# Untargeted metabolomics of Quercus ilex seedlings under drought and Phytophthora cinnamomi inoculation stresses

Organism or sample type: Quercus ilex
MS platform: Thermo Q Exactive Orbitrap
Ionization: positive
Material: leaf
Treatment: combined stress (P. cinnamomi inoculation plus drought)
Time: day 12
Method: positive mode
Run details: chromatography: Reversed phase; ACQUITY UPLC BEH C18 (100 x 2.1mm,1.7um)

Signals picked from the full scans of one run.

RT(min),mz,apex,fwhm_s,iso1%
0.12,196.0027,4.0e6,23,-
0.29,85.0282,9.4e5,24,-
0.34,102.1276,8.5e5,23,-
0.36,191.9717,3.9e6,3,-
0.36,132.9582,3.4e6,5,-
0.36,141.9585,3.4e6,7,-
0.36,161.9693,3.2e6,22,-
0.36,104.9632,3.2e6,23,-
0.36,167.9713,2.7e6,23,-
0.36,175.9849,2.6e6,23,-
0.36,150.9687,2.4e6,5,-
0.36,116.9717,1.8e6,22,-
0.36,164.9842,1.5e6,3,-
0.36,159.9690,1.3e6,5,-
0.36,122.9738,1.0e6,24,-
0.36,130.9874,1.0e6,21,-
0.36,177.9804,9.8e5,22,-
0.36,117.9795,9.1e5,23,-
0.36,118.9425,9.1e5,24,-
0.37,181.0285,1.6e6,2,-
0.37,163.0179,1.5e6,4,-
0.39,184.9694,7.3e6,3,-
0.39,198.9850,7.0e6,3,-
0.39,121.0074,6.3e6,4,-
0.39,139.0180,4.5e6,4,-
0.39,270.9550,3.3e6,4,-
0.39,170.9900,3.0e6,4,-
0.39,93.0125,2.9e6,4,-
0.39,167.0128,2.4e6,4,-
0.39,186.9672,1.5e6,4,-
0.39,135.0231,1.2e6,4,-
0.40,101.0058,3.9e6,4,-
0.40,192.9772,3.3e6,4,-
0.40,261.0461,1.3e6,5,-
0.40,135.9562,1.1e6,4,-
0.40,140.9522,1.1e6,4,-
0.40,172.9878,1.0e6,4,-
0.41,70.9794,7.8e6,3,-
0.41,153.0062,7.7e6,3,-
0.41,198.9398,7.2e6,3,-
0.41,115.0239,7.1e6,3,-
0.41,256.0149,7.0e6,3,-
0.41,223.9887,6.7e6,3,-
0.41,300.9740,6.7e6,3,31
0.41,400.9385,6.3e6,3,-
0.41,82.0136,6.2e6,3,-
0.41,73.0133,5.8e6,3,-
0.41,382.9276,5.3e6,3,-
0.41,159.0500,5.3e6,3,-
0.41,109.0344,5.3e6,3,-
0.41,101.0120,5.2e6,3,-
0.41,152.0093,5.2e6,3,-
0.41,236.9941,4.9e6,3,-
0.41,287.9589,4.9e6,3,-
0.41,131.9611,4.8e6,4,-
0.41,217.9507,4.8e6,3,-
0.41,127.0343,4.7e6,3,-
0.41,101.0115,4.7e6,3,-
0.41,288.9555,4.7e6,3,-
0.41,414.9540,4.7e6,3,-
0.41,106.9630,4.7e6,3,-
0.41,140.9615,4.5e6,3,-
0.41,118.4066,4.0e6,3,-
0.41,183.9626,3.9e6,3,-
0.41,384.9252,3.9e6,3,-
0.41,119.6358,3.9e6,3,-
0.41,270.9450,3.8e6,3,-
0.41,174.0245,3.7e6,3,-
0.41,184.9597,3.6e6,3,-
0.41,173.0656,3.4e6,3,-
0.41,222.9785,3.4e6,3,-
0.41,170.0296,3.2e6,3,-
0.41,401.9393,3.2e6,3,-
0.41,174.0609,3.0e6,3,-
0.41,149.9717,2.9e6,4,-
0.41,269.9483,2.9e6,3,-
0.41,117.9457,2.9e6,3,-
0.41,166.9862,2.8e6,3,-
0.41,398.9053,2.8e6,3,-
0.41,156.0503,2.8e6,3,-
0.41,113.0187,2.7e6,3,-
0.41,155.0293,2.7e6,3,-
0.41,141.0137,2.7e6,3,-
0.41,330.9307,2.6e6,3,-
0.41,70.9976,2.5e6,3,-
0.41,262.9919,2.4e6,3,-
0.41,88.9524,2.4e6,3,-
0.41,124.0243,2.4e6,3,-
0.41,118.0347,2.4e6,3,-
0.41,496.9082,2.4e6,3,-
0.41,144.9807,2.2e6,4,-
0.41,116.0374,2.2e6,3,-
0.41,181.0017,2.2e6,3,-
0.41,163.9873,2.1e6,3,-
0.41,314.9533,2.0e6,3,-
0.41,132.3111,1.9e6,3,-
0.41,171.9914,1.8e6,3,-
0.41,100.5295,1.8e6,3,-
0.41,236.9584,1.7e6,3,-
0.41,332.9637,1.7e6,3,-
0.41,91.4485,1.6e6,3,-
0.41,104.4958,1.6e6,3,-
0.41,133.7636,1.6e6,3,-
0.41,105.5142,1.6e6,3,-
0.41,188.0401,1.5e6,3,-
0.41,138.9913,1.5e6,3,-
0.41,208.9886,1.4e6,3,-
0.41,304.9690,1.4e6,3,-
0.41,149.9526,1.4e6,4,-
0.41,158.9721,1.4e6,3,-
0.41,101.0142,1.2e6,3,-
0.41,177.0065,1.1e6,2,-
0.42,251.1599,3.7e6,3,-
0.42,328.9689,2.5e6,3,-
0.43,272.9436,2.6e6,3,-
0.44,197.1008,6.2e6,2,-
0.46,266.1595,6.5e6,3,-
0.46,122.0810,6.3e6,3,-
0.46,335.0938,4.5e6,4,-
0.47,279.0472,8.2e6,2,-
0.47,159.0761,8.1e6,2,-
0.47,74.0234,6.7e6,3,-
0.47,88.0391,6.1e6,2,-
0.47,304.1501,5.3e6,2,-
0.47,74.0599,4.5e6,3,-
0.47,134.0576,4.5e6,3,-
0.47,256.1020,4.3e6,2,-
0.47,224.1125,3.4e6,4,-
0.47,213.0965,2.9e6,3,-
0.47,318.1293,2.4e6,2,-
0.47,110.0711,1.7e6,3,-
0.47,189.0943,1.3e6,4,-
0.48,176.0914,8.3e6,3,-
0.48,159.0650,8.3e6,3,-
0.48,342.1390,8.0e6,3,-
0.48,183.0860,7.8e6,2,-
0.48,271.0808,7.8e6,2,-
0.48,86.0315,7.5e6,2,-
0.48,265.1027,7.3e6,3,-
0.48,81.0333,7.0e6,4,-
0.48,153.0756,7.0e6,3,-
0.48,178.0707,6.8e6,3,-
0.48,202.0706,6.7e6,6,-
0.48,73.0282,6.2e6,3,-
0.48,223.0921,6.2e6,2,-
0.48,432.1705,6.2e6,3,-
0.48,123.0551,5.2e6,3,-
0.48,208.0812,5.1e6,2,-
0.48,225.0154,4.8e6,3,-
0.48,247.0807,4.2e6,3,-
0.48,238.0918,4.2e6,4,-
0.48,128.0704,4.2e6,5,-
0.48,185.0434,3.9e6,6,-
0.48,141.0544,3.9e6,6,-
0.48,343.1232,3.5e6,3,-
0.48,191.0659,3.4e6,4,-
0.48,250.0918,3.3e6,3,-
0.48,259.0812,3.1e6,2,-
0.48,273.0637,3.0e6,2,-
0.48,91.0388,2.9e6,8,-
0.48,344.1545,2.8e6,3,-
0.48,167.0336,2.6e6,2,-
0.48,189.0867,2.5e6,3,-
0.48,223.0809,2.3e6,3,-
0.48,190.0707,1.9e6,5,-
0.48,169.0493,1.8e6,5,-
0.48,194.1021,1.5e6,8,-
0.48,347.0945,1.3e6,4,-
0.48,114.0548,1.1e6,4,-
0.49,264.0710,7.8e6,3,-
0.49,113.0231,7.6e6,5,-
0.49,191.1023,7.5e6,2,-
0.49,124.0391,7.0e6,3,-
0.49,231.0261,7.0e6,6,-
0.49,229.0816,6.9e6,3,-
0.49,272.0874,6.8e6,2,-
0.49,357.1387,6.4e6,2,-
0.49,103.0388,6.3e6,6,-
0.49,205.0816,6.0e6,3,-
0.49,292.1023,5.8e6,3,-
0.49,296.1337,5.5e6,3,-
0.49,174.0394,5.3e6,3,-
0.49,149.0442,5.1e6,5,-
0.49,337.1121,5.1e6,3,-
0.49,186.0760,5.0e6,3,-
0.49,161.0918,4.6e6,3,-
0.49,144.0653,4.4e6,3,-
0.49,117.0674,4.0e6,2,-
0.49,179.0547,3.9e6,4,-
0.49,199.0708,3.3e6,3,-
0.49,355.1234,3.3e6,3,-
0.49,190.1071,2.6e6,3,-
0.49,236.1489,2.1e6,3,-
0.49,257.0687,2.0e6,4,-
0.49,75.0439,1.7e6,3,-
0.49,312.1288,1.5e6,3,-
0.49,168.0653,1.4e6,3,-
0.49,224.0761,1.1e6,7,-
0.49,142.0491,1.0e6,6,-
0.49,236.1124,8.5e5,4,-
0.50,150.0770,7.3e6,3,-
0.50,194.1173,5.8e6,3,-
0.50,133.0493,5.7e6,10,-
0.50,197.0476,5.0e6,3,-
0.50,497.0919,5.0e6,3,25
0.50,171.0650,5.0e6,3,-
0.50,143.0701,4.3e6,4,-
0.50,167.0370,4.1e6,2,-
0.50,156.0652,4.0e6,3,-
0.50,153.0544,3.4e6,4,-
0.50,372.1495,3.4e6,3,-
0.50,215.1388,3.3e6,2,-
0.50,125.0232,3.3e6,7,-
0.50,265.0914,3.1e6,3,-
0.50,192.0499,3.1e6,3,-
0.50,162.1122,2.6e6,4,-
0.50,227.0580,2.5e6,2,-
0.50,315.0708,2.5e6,3,-
0.50,161.0442,2.5e6,6,-
0.50,134.0598,2.5e6,3,-
0.50,242.1018,2.4e6,4,-
0.50,219.0971,2.2e6,3,-
0.50,119.0335,2.1e6,4,-
0.50,71.0490,2.0e6,6,-
0.50,181.0526,2.0e6,3,-
0.50,935.0777,1.8e6,3,-
0.50,293.0982,1.7e6,4,-
0.50,377.1048,1.7e6,5,-
0.50,84.0806,1.6e6,3,-
0.50,248.1125,1.6e6,3,-
0.50,155.0338,1.6e6,7,-
0.50,241.0370,1.6e6,2,-
0.50,191.8060,1.5e6,3,-
0.50,140.0706,1.4e6,5,-
0.50,330.1388,1.3e6,7,-
0.50,426.0448,1.3e6,3,-
0.50,238.0375,1.3e6,2,-
0.50,367.0640,1.2e6,4,-
0.50,231.0971,1.1e6,3,-
0.50,867.2116,1.0e6,3,-
0.50,126.0548,9.4e5,7,-
0.51,173.0554,7.7e6,3,-
0.51,238.1281,6.5e6,5,-
0.51,241.0737,5.8e6,3,-
0.51,188.0915,5.8e6,7,-
0.51,262.1281,5.4e6,3,-
0.51,395.1155,5.0e6,5,16
0.51,289.0679,3.9e6,2,-
0.51,226.1281,3.7e6,5,-
0.51,379.1208,2.3e6,3,-
0.51,125.0595,2.1e6,5,-
0.51,158.1536,1.7e6,2,-
0.51,307.0792,1.6e6,3,-
0.51,89.0231,1.5e6,6,-
0.51,357.0446,1.4e6,4,-
0.51,236.0761,1.1e6,5,-
0.51,153.0179,9.2e5,4,-
0.52,310.1492,7.2e6,4,19
0.52,298.1493,3.8e6,3,-
0.52,131.0102,3.7e6,5,-
0.52,121.0394,3.5e6,4,-
0.52,160.0602,3.5e6,4,-
0.52,158.0809,3.4e6,4,-
0.52,79.0210,2.6e6,7,-
0.52,172.0602,2.4e6,4,-
0.52,328.1598,2.0e6,5,-
0.52,107.0701,1.4e6,11,-
0.52,440.1755,1.1e6,3,-
0.52,123.0472,9.5e5,10,-
0.52,373.1244,9.5e5,2,-
0.54,113.0343,3.2e6,7,-
0.55,89.0595,6.3e6,9,-
0.55,159.0625,6.0e6,5,-
0.55,340.1234,6.0e6,5,15
0.55,345.0791,5.5e6,5,14
0.55,305.0843,4.7e6,7,-
0.55,189.0728,4.0e6,5,-
0.55,291.9872,2.0e6,4,-
0.55,275.0736,1.7e6,13,-
0.55,380.0032,1.4e6,4,-
0.55,321.1153,1.3e6,8,-
0.56,173.0415,1.7e6,5,-
0.57,321.9614,2.5e6,4,-
0.57,379.9668,1.6e6,4,-
0.59,233.9454,1.9e6,5,-
0.59,219.9662,9.5e5,11,-
0.59,205.9870,8.9e5,6,-
0.63,102.1276,2.4e6,5,-
0.63,322.1127,1.0e6,4,-
0.64,123.0551,6.0e6,7,7
0.64,229.1544,5.8e6,5,-
0.64,500.1029,2.1e6,10,21
0.64,130.0443,1.3e6,2,-
0.64,483.0764,1.3e6,8,20
0.64,505.0583,8.3e5,8,-
0.65,143.0677,5.1e6,8,6
0.65,132.0539,1.3e6,10,-
0.65,121.0857,1.2e6,10,-
0.65,119.0188,1.2e6,274,-
0.65,250.1282,1.1e6,6,-
0.65,196.0577,1.0e6,11,-
0.65,228.0264,8.7e5,10,-
0.67,103.0752,2.1e6,10,-
0.68,85.0646,4.5e6,10,6
0.68,150.0773,3.1e6,6,-
0.68,157.0130,2.0e6,7,17
0.68,437.9722,1.1e6,6,-
0.69,139.0024,5.6e6,10,7
0.69,147.0286,5.2e6,10,-
0.69,152.0704,4.8e6,6,-
0.69,175.0234,4.4e6,11,-
0.69,291.9509,3.0e6,8,-
0.69,193.0342,2.8e6,11,-
0.69,111.0075,2.2e6,10,-
0.69,322.0765,1.9e6,6,13
0.69,211.0636,1.3e6,16,-
0.69,277.9717,1.0e6,12,-
0.69,171.0286,9.8e5,18,-
0.69,291.0109,8.7e5,10,-
0.69,134.0598,8.3e5,6,-
0.71,324.1286,1.6e6,8,13
0.71,130.0457,1.4e6,7,-
0.71,155.0337,9.6e5,104,-
0.71,374.1078,9.3e5,4,-
0.72,332.1336,1.0e6,6,-
0.72,158.1537,8.6e5,6,-
0.74,152.0316,8.0e6,10,-
0.74,84.0442,4.6e6,10,5
0.74,176.0551,2.0e6,9,-
0.74,260.9927,1.6e6,10,-
0.74,336.1284,1.5e6,6,-
0.74,120.0654,1.1e6,10,-
0.74,198.0371,9.8e5,9,-
0.75,338.1441,1.6e6,5,14
0.80,240.1439,5.5e6,10,10
0.80,177.0755,3.7e6,11,7
0.80,195.0862,3.3e6,10,9
0.80,212.1126,1.4e6,11,-
0.80,411.1469,1.1e6,7,-
0.82,123.0439,4.1e6,12,8
0.82,344.1336,3.3e6,14,16
0.82,101.0232,3.1e6,8,5
0.82,147.0439,2.7e6,12,10
0.82,119.0490,2.1e6,11,11
0.82,376.1598,1.7e6,6,20
0.82,184.0603,8.5e5,10,-
0.83,247.0785,9.2e5,11,-
0.84,207.0861,4.0e6,11,8
0.84,153.0544,2.0e6,12,9
0.84,252.1439,1.5e6,10,-
0.84,171.0651,1.2e6,12,-
0.84,121.0646,1.1e6,15,-
0.84,140.0704,9.6e5,11,-
0.86,179.0701,5.6e6,10,11
0.86,226.1282,4.5e6,11,8
0.86,229.0680,4.3e6,10,9
0.86,137.0596,3.4e6,11,9
0.86,237.0730,3.1e6,10,12
0.86,261.0367,2.4e6,11,7
0.86,224.1126,1.2e6,10,-
0.86,209.1017,1.2e6,11,-
0.86,197.0807,1.2e6,11,-
0.87,188.0551,1.5e6,9,-
0.87,254.1595,1.4e6,11,-
0.87,314.0915,1.1e6,7,-
0.87,170.0446,1.0e6,10,-
0.87,210.0371,9.9e5,8,-
0.88,221.0918,9.1e5,7,-
0.90,169.0468,4.3e6,9,6
0.90,74.0599,4.0e6,8,-
0.91,164.0916,9.5e5,9,-
0.92,186.0758,1.2e6,13,-
0.94,102.9701,1.8e6,33,-
0.95,202.0708,1.7e6,11,-
0.96,129.0181,2.9e6,7,6
0.96,171.0288,1.9e6,9,-
0.96,319.0997,1.9e6,16,12
0.96,141.9585,1.5e6,194,-
0.96,314.1443,9.9e5,15,-
0.96,237.0866,9.5e5,9,15
0.98,268.1037,1.6e6,10,14
0.99,171.0261,3.5e6,9,-
0.99,151.0389,9.3e5,10,-
1.01,150.9687,1.1e6,195,-
1.01,161.0111,1.1e6,6,-
1.02,649.2181,1.1e6,8,27
1.05,86.0963,7.9e6,11,6
1.05,476.1758,3.0e6,11,26
1.06,284.0988,2.9e6,9,10
1.06,152.0565,1.5e6,9,-
1.06,227.0911,1.5e6,13,12
1.07,286.0919,3.9e6,11,14
1.07,302.0869,2.9e6,10,15
1.07,212.0915,1.5e6,8,-
1.09,137.0596,4.9e6,12,9
1.09,237.0731,4.3e6,11,12
1.09,197.0807,2.0e6,12,13
1.09,147.0439,1.4e6,12,12
1.13,184.0602,3.5e6,11,9
1.13,157.0494,2.2e6,56,-
